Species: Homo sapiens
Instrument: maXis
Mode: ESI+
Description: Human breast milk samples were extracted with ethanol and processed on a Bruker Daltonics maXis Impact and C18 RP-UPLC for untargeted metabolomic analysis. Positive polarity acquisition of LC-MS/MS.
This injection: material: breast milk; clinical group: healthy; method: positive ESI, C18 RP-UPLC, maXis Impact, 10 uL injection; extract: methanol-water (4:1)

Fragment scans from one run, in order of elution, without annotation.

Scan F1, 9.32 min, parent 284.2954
284.2966   100, 266.2826   52, 256.9008   7, 252.2755   13, 251.9138   7, 248.9025   6, 246.9030   13, 233.9025   13, 228.8957   17, 220.8667   8, 215.8979   13, 198.1250   6, 196.0592   6, 194.8657   9, 155.0584   7, 141.9999   6, 117.9636   11, 98.0991   11.

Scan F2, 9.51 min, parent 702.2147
430.0879   11, 429.0888   21, 373.0847   11, 371.0999   20, 360.0298   12, 359.0284   53, 357.0696   14, 356.0734   30, 355.0703   100, 341.0208   15, 300.0652   19, 299.0618   63, 297.0826   13, 285.0107   37, 281.0535   16, 225.0434   19, 223.0637   39, 184.0734   78.

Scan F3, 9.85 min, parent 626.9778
625.3140   5, 625.0570   10, 625.0311   8, 624.0352   100, 623.0373   22, 607.6258   6, 573.4823   6, 560.0285   10, 551.3539   6, 542.0137   7, 479.9993   8, 479.0001   7, 409.2704   6, 291.9345   5, 289.9482   5, 237.2324   8, 223.0636   8, 117.0908   20.

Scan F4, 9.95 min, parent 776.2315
430.0886   11, 429.0899   18, 371.1020   53, 361.0227   19, 360.0293   12, 359.0287   38, 357.0654   22, 356.0704   41, 355.0704   100, 300.0608   20, 299.0632   64, 297.0834   18, 285.0090   31, 281.0511   17, 225.0438   15, 223.0621   37, 167.0554   16, 149.0440   12.

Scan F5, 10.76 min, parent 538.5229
299.3036   6, 283.2732   4, 282.2798   29, 266.2796   3, 265.2689   14, 264.2702   100, 256.2631   4, 254.2482   5, 252.2725   7, 236.2371   20, 169.0615   5, 121.1108   3, 107.0979   3.
